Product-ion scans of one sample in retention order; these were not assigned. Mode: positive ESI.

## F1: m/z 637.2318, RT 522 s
[161.0253, 14];[226.9524, 30];[362.9220, 34];[387.8817, 14];[430.9113, 29];[438.1961, 16];[491.2534, 23];[501.2208, 27];[502.2332, 14];[535.2240, 19];[550.2574, 100];[551.1597, 14];[551.2637, 27];[569.3126, 15];[606.3863, 16];[618.4411, 32];[634.4447, 16];[635.4144, 15]

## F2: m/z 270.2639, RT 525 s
[115.9769, 84];[117.9347, 78];[132.9951, 90];[151.0751, 82];[158.1543, 98];[193.0312, 75];[204.9524, 71];[208.1442, 96];[218.0880, 90];[238.7486, 100]

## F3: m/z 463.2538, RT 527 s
[54.9866, 82];[135.9630, 65];[174.0833, 85];[189.0540, 87];[189.0732, 91];[212.0500, 91];[214.2524, 98];[227.2010, 96];[260.1452, 65];[268.1175, 73];[309.2131, 100];[332.1057, 67];[377.1942, 78];[412.1993, 85];[427.0622, 73];[444.8538, 93];[461.2820, 56]

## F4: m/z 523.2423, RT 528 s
[193.1946, 17];[211.2046, 15];[275.2032, 42];[293.2083, 24];[294.2118, 18];[407.2297, 21];[408.2271, 16];[419.2433, 15];[421.2002, 31];[422.2392, 21];[435.2195, 100];[436.2221, 31];[450.2426, 74];[451.2470, 21];[466.2347, 14];[477.2642, 34];[479.2399, 19];[495.2741, 59]

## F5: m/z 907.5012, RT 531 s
[129.9896, 28];[171.1181, 36];[210.8920, 34];[226.9513, 100];[258.1488, 30];[265.9543, 27];[325.2356, 28];[397.9322, 27];[430.9175, 57];[463.2472, 31];[539.3029, 30];[599.9391, 31];[683.3276, 30];[814.3086, 33];[837.5188, 28];[903.5631, 52];[904.5572, 44];[904.6155, 28]

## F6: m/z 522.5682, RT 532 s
[117.0725, 30];[145.1034, 35];[172.8879, 38];[185.8823, 31];[188.1110, 48];[212.0876, 37];[257.1909, 33];[259.0773, 38];[275.2044, 34];[320.8759, 30];[356.2059, 30];[435.2110, 32];[453.2200, 30];[489.9909, 34];[502.1354, 33];[520.2450, 35];[520.3158, 38];[520.5873, 100]

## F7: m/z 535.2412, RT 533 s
[249.9222, 16];[419.2154, 17];[421.2321, 19];[432.2448, 18];[433.2023, 28];[434.2505, 20];[435.2541, 48];[446.2323, 16];[447.2199, 72];[448.2184, 44];[461.2361, 21];[463.2978, 22];[474.2406, 21];[506.2303, 19];[507.2759, 100];[508.2806, 40];[529.3550, 16];[533.2570, 91]

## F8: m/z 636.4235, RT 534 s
[226.9512, 19];[276.2635, 11];[287.9044, 14];[327.2174, 10];[339.2928, 10];[362.9281, 28];[430.9205, 16];[465.2260, 19];[480.2496, 27];[498.8932, 15];[503.2420, 20];[565.2430, 100];[566.2584, 16];[580.2748, 16];[607.2542, 11];[618.2410, 11];[634.3972, 11];[634.4534, 17]

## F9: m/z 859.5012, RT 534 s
[158.9641, 69];[175.0328, 63];[192.0045, 63];[192.1093, 84];[214.1246, 65];[226.9524, 100];[242.9202, 76];[243.9431, 63];[285.0582, 62];[323.2333, 60];[324.2364, 66];[379.2693, 62];[389.2245, 84];[415.4832, 71];[469.9119, 79];[716.7794, 65];[795.7124, 65];[842.6298, 66]

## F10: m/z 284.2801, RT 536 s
[102.0914, 100];[116.1077, 81];[158.1526, 71];[215.0947, 50];[217.0869, 39];[222.1299, 61];[265.2573, 48];[275.0798, 44]

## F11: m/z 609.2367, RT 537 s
[198.1101, 12];[201.9576, 14];[320.8615, 15];[408.9326, 13];[449.2355, 13];[450.2392, 20];[451.2476, 13];[461.2325, 12];[463.2127, 64];[477.2299, 39];[477.2663, 11];[478.2357, 32];[521.2308, 22];[535.2245, 16];[535.2690, 12];[550.2517, 100];[551.2614, 39];[552.2634, 29]

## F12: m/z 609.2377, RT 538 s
[336.9279, 8];[421.2389, 12];[435.2213, 19];[436.2191, 14];[450.2425, 8];[463.2129, 17];[477.2295, 45];[478.2342, 13];[521.2158, 11];[531.2245, 9];[535.2265, 10];[536.2435, 12];[537.2459, 8];[550.2588, 100];[551.2613, 56];[552.2623, 23];[553.2694, 8];[565.2770, 9]

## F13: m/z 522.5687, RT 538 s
[133.0961, 68];[169.0861, 75];[182.8935, 67];[211.2103, 62];[229.1156, 61];[241.0882, 61];[308.8874, 59];[357.1981, 64];[371.6603, 65];[406.1406, 59];[433.1990, 62];[435.2166, 67];[462.2290, 61];[475.2448, 100];[479.2184, 77];[493.2639, 88];[519.3097, 72];[520.4174, 77]

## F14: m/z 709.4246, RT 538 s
[165.0630, 56];[226.9548, 100];[287.1444, 58];[288.9176, 57];[301.2027, 53];[310.3231, 51];[354.9037, 67];[442.2506, 60];[544.1207, 53];[564.7283, 57];[565.2817, 51];[586.7355, 57];[632.3922, 50];[643.7530, 51];[649.2836, 53];[672.5819, 61];[675.2063, 50];[705.4963, 57]

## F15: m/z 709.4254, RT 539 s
[177.0815, 63];[226.9489, 58];[236.9716, 65];[257.2260, 58];[265.9601, 55];[285.2424, 62];[316.2231, 74];[362.8698, 55];[390.9767, 56];[393.3018, 64];[401.9526, 58];[402.9626, 58];[492.8851, 62];[628.5778, 69];[663.2628, 56];[667.4323, 60];[706.5287, 100];[707.3784, 68]

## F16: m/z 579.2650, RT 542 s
[226.9501, 14];[288.9619, 11];[433.2389, 44];[434.2435, 15];[461.2737, 18];[490.2267, 11];[491.2419, 19];[492.2527, 100];[493.2534, 33];[494.2499, 14];[505.2544, 14];[506.2654, 30];[507.2771, 31];[520.2839, 16];[551.2591, 23];[552.2709, 11];[577.2974, 12];[577.3378, 13]

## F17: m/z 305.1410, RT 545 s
[106.9506, 76];[193.0837, 100];[220.9333, 67];[265.8833, 75];[285.2188, 71];[303.1144, 45];[303.1469, 73]

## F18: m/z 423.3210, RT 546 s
[134.9001, 38];[150.9776, 45];[152.9500, 50];[162.9099, 43];[165.0506, 45];[220.9339, 34];[243.1323, 42];[265.1606, 44];[287.0977, 42];[288.9212, 28];[353.0472, 42];[420.7526, 100];[421.2485, 39];[421.2957, 39]

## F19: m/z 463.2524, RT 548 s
[147.0444, 82];[214.2505, 100];[227.9543, 79];[239.1982, 64];[242.2917, 68];[256.9579, 86];[270.3214, 63];[284.2047, 68];[294.9496, 64];[311.1160, 68];[313.2151, 79];[327.1194, 63];[383.1618, 79];[406.3613, 66];[432.3339, 79];[444.3751, 64];[460.1776, 66];[461.3353, 88]

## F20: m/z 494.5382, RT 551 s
[158.9637, 100];[226.9467, 36];[243.2778, 53];[256.1387, 47];[262.8643, 49];[270.3165, 83];[280.8063, 47];[288.9345, 53];[303.1572, 50];[315.8444, 51];[357.1529, 55];[376.1935, 45];[437.2322, 53];[455.1188, 42];[463.2778, 49];[491.2970, 58];[492.5483, 41];[492.8274, 56]

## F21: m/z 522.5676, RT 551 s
[164.1107, 83];[164.1541, 58];[183.2058, 80];[184.8932, 83];[211.2132, 72];[253.8792, 58];[268.2998, 80];[320.8616, 62];[347.2041, 59];[349.1053, 62];[386.2375, 73];[387.0318, 70];[396.1761, 59];[495.2691, 55];[513.3728, 61];[519.3206, 73];[520.3387, 100];[520.5763, 61]

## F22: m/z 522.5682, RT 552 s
[152.1164, 73];[159.1167, 79];[165.1550, 76];[184.8849, 100];[185.1177, 64];[186.1290, 68];[257.2225, 73];[266.2953, 64];[284.2892, 71];[296.2358, 86];[309.1845, 64];[411.8593, 97];[429.8625, 65];[449.2162, 78];[455.3148, 62];[519.8269, 84];[520.5750, 87];[520.7484, 97]

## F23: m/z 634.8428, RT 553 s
[226.9499, 84];[421.2365, 61];[430.9062, 40];[450.2671, 45];[451.2130, 55];[465.2282, 41];[466.2325, 38];[492.2115, 33];[493.2335, 33];[507.2712, 47];[535.2678, 92];[537.2444, 32];[552.2733, 100];[553.2837, 50];[561.2543, 39];[579.2517, 86];[618.4633, 44];[621.2729, 41]

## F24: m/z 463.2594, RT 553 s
[104.0683, 76];[165.0501, 69];[188.0590, 73];[226.9456, 83];[245.1123, 78];[269.9744, 61];[270.3145, 100];[305.7230, 63];[309.8463, 63];[311.8708, 100];[382.1492, 63];[386.2293, 80];[395.1663, 69];[418.1593, 75];[423.1961, 100];[460.8049, 68];[461.2707, 63];[461.3989, 73]

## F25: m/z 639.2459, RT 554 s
[422.2411, 50];[465.2303, 37];[466.2337, 42];[493.2633, 26];[503.2424, 45];[504.2473, 27];[507.2706, 43];[508.2789, 65];[535.2682, 87];[536.2690, 37];[537.2552, 38];[551.2706, 55];[552.2714, 100];[553.2751, 41];[562.2491, 33];[579.2557, 61];[580.2643, 31];[621.2700, 30]

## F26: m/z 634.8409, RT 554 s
[226.9508, 44];[362.9229, 47];[402.2169, 40];[421.2382, 45];[422.2407, 31];[450.2766, 32];[465.2260, 69];[466.2408, 30];[492.2136, 60];[503.2396, 70];[507.2695, 71];[508.2764, 81];[535.2647, 100];[552.2736, 93];[561.2459, 30];[579.2559, 62];[618.4571, 35];[621.2745, 33]

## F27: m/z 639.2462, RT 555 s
[421.2386, 44];[422.2457, 22];[451.2107, 37];[465.2242, 47];[466.2317, 47];[503.2410, 49];[507.2712, 42];[508.2768, 28];[535.2695, 55];[536.2714, 23];[538.2524, 21];[551.2588, 21];[552.2689, 100];[553.2737, 30];[561.2465, 32];[562.2443, 27];[579.2559, 54];[580.2557, 25]

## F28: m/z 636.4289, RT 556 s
[158.9633, 25];[430.9064, 38];[451.2202, 29];[465.2250, 26];[466.2481, 51];[503.2450, 79];[507.2783, 36];[508.2861, 41];[535.2715, 55];[536.2775, 43];[552.2720, 100];[553.2695, 31];[561.2493, 57];[579.2619, 72];[594.2598, 28];[618.4462, 49];[619.4518, 40];[634.4504, 26]

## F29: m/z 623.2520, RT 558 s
[131.0881, 10];[435.2123, 20];[435.4100, 10];[464.2144, 12];[476.2242, 14];[477.2334, 12];[478.2271, 19];[485.7803, 10];[533.2634, 12];[535.2303, 23];[536.2287, 9];[545.2551, 14];[549.2433, 22];[550.2561, 100];[551.2601, 56];[557.7654, 9];[620.9200, 16];[621.4179, 16]

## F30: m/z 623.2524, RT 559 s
[435.2147, 12];[449.2280, 13];[463.2047, 15];[476.2155, 19];[477.2245, 16];[500.2124, 13];[503.2456, 20];[535.2324, 11];[545.2537, 100];[546.2579, 45];[550.2570, 54];[551.2548, 18];[564.2686, 12];[573.2470, 29];[574.2544, 19];[605.2734, 39];[606.2769, 23];[606.4617, 17]

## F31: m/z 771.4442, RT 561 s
[134.0715, 43];[158.9639, 45];[226.9488, 100];[269.1808, 40];[354.2632, 40];[362.9322, 69];[430.9082, 70];[432.9054, 42];[436.9685, 42];[450.2595, 39];[466.5393, 51];[498.8901, 63];[498.9209, 52];[563.8258, 44];[566.9062, 44];[607.3822, 41];[612.6217, 46];[726.7009, 45]

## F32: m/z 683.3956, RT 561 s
[111.1127, 65];[187.0210, 62];[199.1115, 54];[267.7950, 54];[311.9311, 61];[327.0261, 52];[359.0927, 77];[386.2339, 54];[387.2201, 75];[482.8065, 55];[499.9040, 59];[499.9441, 55];[547.8179, 57];[613.3356, 100];[614.9193, 71];[661.5421, 59];[681.4032, 59];[681.5668, 65]

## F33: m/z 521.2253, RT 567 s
[196.0962, 21];[256.0438, 20];[268.3037, 20];[405.2044, 40];[433.2370, 19];[434.2437, 26];[447.2135, 31];[448.2253, 24];[450.2222, 20];[458.2426, 30];[459.2516, 31];[472.3524, 21];[474.0970, 22];[475.2462, 53];[476.2522, 25];[485.2898, 20];[493.2595, 100];[494.2611, 49]

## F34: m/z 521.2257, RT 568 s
[193.1197, 24];[233.1121, 25];[294.0957, 23];[407.2097, 26];[419.2184, 25];[420.2214, 33];[434.2452, 34];[452.2164, 33];[461.2283, 24];[463.2093, 24];[471.6897, 27];[476.2543, 41];[479.2238, 28];[492.2333, 32];[493.2562, 100];[494.2662, 33];[518.5759, 26];[519.3386, 25]

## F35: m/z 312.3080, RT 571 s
[129.9855, 78];[158.9641, 73];[187.0920, 80];[215.1949, 84];[217.1931, 98];[239.1552, 84];[243.9461, 75];[245.9332, 100];[261.8109, 84];[263.2264, 71];[295.2305, 73];[296.8776, 71];[309.1365, 71];[309.1645, 82];[310.1313, 80];[310.3143, 94]

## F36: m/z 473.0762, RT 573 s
[104.9393, 9];[116.0517, 26];[117.0532, 8];[128.1422, 8];[172.1169, 29];[193.0288, 9];[256.9775, 9];[287.0303, 10];[288.0250, 8];[294.0212, 8];[324.8600, 8];[336.1766, 12];[342.2094, 9];[358.8895, 10];[407.2370, 10];[431.3173, 7];[471.1040, 100];[471.2988, 6]

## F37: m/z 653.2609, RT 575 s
[265.9602, 46];[294.9365, 42];[430.9091, 71];[465.2206, 43];[475.2328, 49];[476.2616, 47];[504.2368, 59];[552.2681, 50];[566.2850, 58];[566.3433, 48];[576.2719, 61];[620.4120, 91];[632.4753, 68];[635.2992, 100];[649.4149, 50];[649.7313, 49];[650.4585, 66];[651.4294, 77]

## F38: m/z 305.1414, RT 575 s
[128.9416, 77];[205.9626, 53];[303.1081, 100];[303.1561, 49];[303.1891, 93]

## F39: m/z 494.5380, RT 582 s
[132.0697, 46];[152.9056, 41];[158.9658, 32];[199.0554, 32];[226.9516, 85];[242.2827, 50];[268.0393, 46];[362.9254, 45];[392.7418, 31];[407.7910, 35];[411.1939, 32];[429.1704, 33];[429.2982, 37];[444.4677, 33];[463.7839, 34];[464.1268, 43];[492.2798, 53];[492.5454, 100]

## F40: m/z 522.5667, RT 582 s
[133.0871, 57];[195.1551, 54];[224.2023, 79];[226.9641, 70];[270.2823, 62];[296.2295, 59];[320.8655, 93];[322.8684, 61];[455.2477, 62];[455.2775, 67];[455.3412, 54];[456.8457, 70];[492.2141, 51];[492.3024, 59];[519.2881, 54];[519.3875, 57];[520.4497, 52];[520.5767, 100]

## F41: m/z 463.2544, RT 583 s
[95.0868, 61];[186.0832, 43];[214.2553, 52];[228.0627, 49];[242.2888, 100];[295.1242, 66];[329.1782, 50];[346.8634, 48];[393.2103, 32];[394.2102, 74];[400.2072, 56];[404.8186, 60];[407.2286, 49];[410.8873, 43];[431.2632, 72];[460.2848, 52];[460.7844, 51];[461.2587, 54]

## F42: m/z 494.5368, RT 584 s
[103.0375, 19];[105.0674, 20];[158.9660, 19];[226.9512, 100];[266.2302, 23];[270.3111, 21];[271.3198, 22];[273.8958, 23];[288.9186, 36];[315.2005, 19];[318.1754, 25];[357.8221, 21];[362.9070, 19];[372.1433, 21];[378.8152, 19];[453.7955, 21];[492.3140, 41];[492.5415, 82]

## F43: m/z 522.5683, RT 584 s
[133.0936, 98];[162.9068, 72];[177.0599, 76];[220.9359, 67];[252.8760, 71];[254.8722, 81];[270.3111, 79];[271.3362, 83];[310.3366, 67];[315.1228, 93];[320.8611, 78];[369.9238, 72];[387.8656, 76];[455.2805, 100];[485.7878, 79];[498.2934, 67];[519.3185, 78];[520.5873, 98]

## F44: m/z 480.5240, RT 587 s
[181.9532, 64];[196.1798, 66];[211.1472, 74];[247.2020, 77];[254.2776, 92];[276.1642, 66];[277.9265, 67];[278.0061, 74];[331.1675, 67];[339.8135, 74];[373.2474, 64];[406.0454, 71];[441.3022, 100];[477.1684, 71];[477.2240, 39];[477.2802, 67];[478.0919, 84];[478.4793, 59]

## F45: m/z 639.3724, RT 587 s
[127.1088, 29];[158.9656, 41];[228.9535, 24];[260.2451, 30];[279.2086, 23];[329.2365, 24];[355.8237, 26];[431.9253, 22];[444.4726, 25];[476.6788, 22];[505.8268, 23];[538.4861, 24];[538.5210, 29];[543.3610, 25];[569.3261, 23];[618.4525, 100];[620.4301, 24];[636.4527, 26]

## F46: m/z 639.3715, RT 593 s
[158.9666, 43];[165.0199, 48];[226.9510, 68];[254.1429, 42];[317.1196, 42];[320.8622, 38];[362.9235, 49];[363.9326, 76];[364.9242, 45];[366.1946, 38];[432.8438, 42];[455.2440, 45];[487.8181, 38];[571.2936, 54];[572.3120, 39];[618.4501, 62];[619.4541, 100];[636.4482, 41]

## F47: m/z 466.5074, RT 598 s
[129.0521, 27];[158.9605, 32];[197.9757, 26];[206.7798, 31];[214.2522, 31];[224.9416, 29];[243.2930, 29];[265.9605, 51];[270.9827, 28];[283.1857, 37];[329.1923, 30];[331.0255, 31];[359.1829, 30];[397.1867, 29];[463.2902, 55];[463.7730, 100];[464.2790, 32];[464.7870, 44]

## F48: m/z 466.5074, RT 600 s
[82.9186, 43];[184.8907, 54];[227.2520, 39];[242.2853, 55];[243.9428, 42];[265.9642, 89];[350.1960, 44];[394.3368, 43];[396.9890, 46];[436.2119, 38];[462.7431, 45];[463.2313, 52];[463.2792, 51];[463.7661, 100];[463.7820, 42];[463.7931, 83];[463.9297, 56];[464.2941, 80]

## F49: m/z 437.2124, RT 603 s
[161.0204, 61];[184.8880, 59];[204.9155, 55];[216.9260, 56];[252.8737, 89];[267.8667, 56];[285.0913, 77];[320.8602, 100];[351.0940, 58];[357.1518, 77];[362.9193, 58];[371.1621, 56];[399.1846, 67];[434.2092, 59];[434.2840, 100];[435.1906, 56];[435.2848, 65]

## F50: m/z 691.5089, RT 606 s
[104.9984, 57];[134.1130, 48];[147.9945, 60];[189.0841, 42];[216.1324, 42];[217.1063, 100];[249.1454, 47];[284.8092, 44];[319.2171, 44];[341.2820, 56];[354.8928, 48];[362.9269, 42];[413.2586, 46];[431.9412, 48];[569.7577, 46];[620.5134, 43];[688.7555, 63];[689.5194, 43]

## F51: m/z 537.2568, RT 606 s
[184.8880, 4];[249.0574, 4];[252.8847, 6];[271.1173, 6];[284.2922, 4];[307.2356, 5];[404.9187, 4];[410.8429, 4];[450.2494, 5];[475.8051, 4];[479.5457, 5];[495.3008, 100];[495.3651, 4];[496.3012, 54];[497.3069, 18];[510.2924, 6];[535.2449, 5];[535.3203, 4]

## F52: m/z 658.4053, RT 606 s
[125.9356, 52];[159.9666, 51];[172.1092, 51];[185.8878, 67];[200.9523, 51];[209.0441, 54];[267.1734, 56];[271.8485, 51];[388.8510, 55];[456.8542, 51];[495.2962, 100];[511.3148, 55];[524.8175, 74];[578.3545, 67];[624.8685, 58];[640.5614, 61];[654.2582, 52];[656.4846, 67]

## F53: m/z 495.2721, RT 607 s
[158.9632, 22];[220.9384, 15];[223.0150, 13];[226.9517, 100];[242.2580, 13];[270.3203, 22];[288.9259, 17];[294.9406, 30];[352.2474, 15];[360.3234, 14];[362.9316, 26];[411.1013, 15];[430.9246, 14];[437.0271, 14];[462.3965, 16];[463.3042, 16];[492.5524, 16];[493.5495, 24]

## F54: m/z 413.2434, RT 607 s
[127.1109, 39];[171.0041, 42];[190.0213, 48];[219.0858, 36];[261.1253, 36];[269.1418, 48];[273.0574, 44];[301.1353, 100];[343.2998, 40];[345.8931, 35];[349.1690, 37];[353.2939, 38];[373.1202, 36];[389.1769, 32];[393.3653, 35];[411.1901, 44];[411.3273, 37];[411.4856, 33]

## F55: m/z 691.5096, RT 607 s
[135.0041, 47];[197.1676, 63];[205.1351, 54];[217.1060, 100];[226.9458, 46];[271.0355, 57];[347.1675, 46];[352.7982, 49];[357.2099, 45];[419.1946, 47];[422.8682, 49];[470.9214, 50];[602.4147, 50];[651.4111, 58];[687.4299, 64];[688.4587, 47];[689.4976, 54];[689.5428, 58]

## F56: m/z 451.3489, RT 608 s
[149.0253, 40];[197.2459, 50];[224.1309, 39];[228.2285, 37];[240.2677, 34];[256.2665, 45];[266.1563, 44];[315.1520, 29];[337.8497, 34];[340.1838, 38];[361.1323, 31];[382.2941, 40];[413.2674, 100];[448.7493, 32];[449.1980, 28];[449.4915, 34]

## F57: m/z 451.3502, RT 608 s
[129.9900, 34];[133.1130, 38];[145.9030, 33];[218.0913, 47];[228.2363, 95];[256.2634, 34];[316.9777, 53];[317.1691, 34];[367.0828, 34];[381.2979, 100];[394.2165, 35];[404.0185, 40];[413.2620, 50];[414.2687, 43];[419.2590, 85];[419.7408, 47];[448.2329, 35];[448.4037, 37]

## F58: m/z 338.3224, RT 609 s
[107.0887, 17];[112.1220, 28];[125.1352, 19];[170.1542, 23];[177.1664, 22];[182.8992, 24];[184.1717, 21];[184.8962, 25];[198.1923, 20];[211.2048, 21];[252.9957, 19];[254.8699, 20];[268.2713, 26];[271.1273, 24];[303.3125, 27];[321.3184, 100];[322.3187, 26];[322.3539, 18]

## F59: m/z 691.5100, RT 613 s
[135.0017, 14];[226.9500, 26];[265.1960, 16];[289.1953, 13];[335.8224, 17];[364.9200, 14];[481.2510, 14];[488.7773, 13];[556.8492, 14];[598.1772, 16];[607.4803, 18];[652.4472, 20];[688.3585, 16];[688.4241, 17];[688.6003, 14];[688.9277, 17];[689.3990, 16];[689.5161, 100]

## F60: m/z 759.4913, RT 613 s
[132.9929, 10];[158.9623, 7];[226.9513, 12];[265.9581, 8];[356.9013, 8];[435.8876, 7];[439.2971, 8];[524.8764, 7];[554.9207, 8];[566.6694, 9];[640.3094, 9];[690.5165, 8];[691.5455, 100];[692.5512, 40];[692.8338, 8];[713.5400, 7];[756.4407, 9];[757.5637, 8]

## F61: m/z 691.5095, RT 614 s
[158.9676, 19];[173.1627, 18];[285.1313, 18];[329.0874, 20];[362.9278, 21];[380.9171, 17];[419.0268, 17];[492.8891, 17];[607.6954, 25];[618.5460, 18];[620.4133, 18];[622.6658, 18];[670.5671, 21];[687.5068, 25];[688.4659, 40];[688.5126, 27];[689.2716, 20];[689.5181, 100]

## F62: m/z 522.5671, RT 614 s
[184.8877, 53];[193.0505, 61];[251.1941, 58];[252.8771, 55];[261.8649, 60];[268.3077, 77];[270.3205, 62];[308.8803, 55];[311.2562, 65];[321.1681, 53];[321.8711, 55];[369.1591, 53];[385.9010, 65];[486.8021, 83];[519.4778, 56];[520.1675, 61];[520.3346, 53];[520.5761, 100]

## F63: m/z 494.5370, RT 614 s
[133.0846, 29];[210.1126, 29];[218.0762, 27];[226.9518, 77];[242.2899, 34];[294.9494, 29];[332.9108, 25];[380.3813, 28];[407.1236, 27];[427.3207, 26];[437.2384, 27];[453.4781, 27];[453.7749, 26];[471.7982, 35];[491.3130, 35];[492.2867, 27];[492.3237, 28];[492.5499, 100]

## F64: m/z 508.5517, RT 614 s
[226.9530, 79];[256.2564, 70];[271.1505, 73];[285.2960, 54];[289.1137, 74];[303.8956, 63];[306.8934, 100];[372.3972, 66];[381.2042, 71];[399.2159, 64];[421.2131, 70];[425.1391, 60];[436.2361, 56];[442.8831, 66];[489.4005, 56];[506.3044, 89];[506.5213, 59];[506.7164, 54]

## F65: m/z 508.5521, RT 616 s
[226.9516, 55];[227.9630, 62];[243.2899, 63];[256.2626, 100];[256.2935, 50];[257.2766, 51];[259.9264, 62];[265.9576, 59];[306.8954, 93];[371.8172, 53];[419.2464, 62];[439.1460, 57];[498.5868, 74];[504.8177, 64];[505.3058, 84];[505.3537, 67];[505.8159, 61];[506.4920, 64]

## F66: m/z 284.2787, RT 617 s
[98.1184, 87];[146.0712, 84];[216.0095, 71];[239.1517, 64];[245.1065, 91];[254.1648, 70];[264.1761, 100];[282.1927, 91]

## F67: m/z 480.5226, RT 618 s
[226.2614, 96];[243.9491, 98];[256.3015, 78];[271.0814, 98];[299.3513, 85];[301.9254, 96];[312.0859, 78];[355.0317, 78];[393.2114, 74];[400.2352, 70];[443.8095, 93];[445.0009, 81];[452.4922, 70];[463.2614, 91];[477.2433, 72];[477.3520, 89];[478.2855, 100];[478.3285, 91]

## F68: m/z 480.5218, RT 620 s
[133.0845, 73];[188.1053, 67];[210.1182, 78];[252.8778, 69];[256.3040, 64];[315.2572, 66];[337.1212, 72];[411.2172, 84];[441.3014, 91];[445.7851, 67];[459.9208, 66];[473.6707, 78];[474.8071, 75];[477.2357, 100];[477.3081, 76];[478.2163, 63];[478.2847, 85];[478.3947, 69]

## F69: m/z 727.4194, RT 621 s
[136.1112, 36];[165.0090, 41];[226.9487, 89];[270.9756, 32];[300.1496, 33];[317.2037, 35];[338.1741, 33];[430.9154, 49];[456.8379, 87];[457.8623, 33];[522.5933, 35];[592.8073, 96];[657.6457, 33];[658.3620, 59];[658.4475, 100];[659.4501, 48];[697.3086, 43];[724.6198, 38]

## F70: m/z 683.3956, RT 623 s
[95.1023, 43];[157.0203, 39];[158.9614, 37];[199.1031, 45];[213.0016, 40];[226.9583, 43];[235.1158, 39];[244.9259, 45];[276.2630, 47];[290.1369, 50];[389.8483, 47];[391.2405, 40];[481.8843, 41];[566.9252, 47];[598.3768, 41];[613.3375, 100];[615.5184, 42];[619.3192, 46]

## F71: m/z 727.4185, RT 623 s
[158.9634, 29];[200.9551, 30];[252.8836, 53];[322.8505, 36];[352.9160, 33];[371.0509, 28];[420.4053, 29];[457.8415, 29];[566.8826, 36];[592.8073, 51];[593.8241, 34];[621.4204, 36];[657.3777, 44];[658.4474, 100];[659.4608, 39];[674.9329, 48];[686.4224, 31];[725.4272, 41]

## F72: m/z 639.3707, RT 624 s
[177.1187, 43];[200.9504, 55];[226.9533, 65];[265.9583, 43];[267.0466, 52];[312.2863, 56];[367.1475, 49];[375.2027, 45];[380.2229, 52];[504.1403, 44];[560.5137, 49];[563.8119, 46];[569.3141, 69];[618.4481, 100];[619.4659, 73];[619.6612, 67];[636.4066, 47];[637.4691, 85]

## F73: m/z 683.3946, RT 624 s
[135.0041, 43];[153.1641, 42];[158.9614, 54];[159.0668, 50];[166.0850, 44];[226.9522, 100];[282.8781, 42];[311.2953, 44];[362.9612, 49];[397.2468, 42];[414.9272, 50];[455.8978, 44];[508.1743, 41];[510.5637, 42];[597.3114, 64];[659.7521, 52];[664.8378, 50];[679.4875, 57]

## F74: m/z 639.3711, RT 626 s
[137.0512, 54];[142.0206, 47];[158.9599, 47];[226.9501, 100];[271.1469, 51];[364.9212, 47];[375.2104, 45];[381.2480, 45];[437.0353, 50];[438.9553, 52];[461.0281, 46];[543.8383, 50];[562.2914, 59];[566.7810, 42];[569.3172, 87];[570.2947, 45];[618.4471, 61];[631.9728, 45]

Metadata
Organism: Cyanobacteria
Mass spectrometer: maXis
Preparation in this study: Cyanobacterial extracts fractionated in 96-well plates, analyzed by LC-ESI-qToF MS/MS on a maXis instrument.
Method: LC-ESI-qToF MS/MS, maXis
Data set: Cyanobacteria
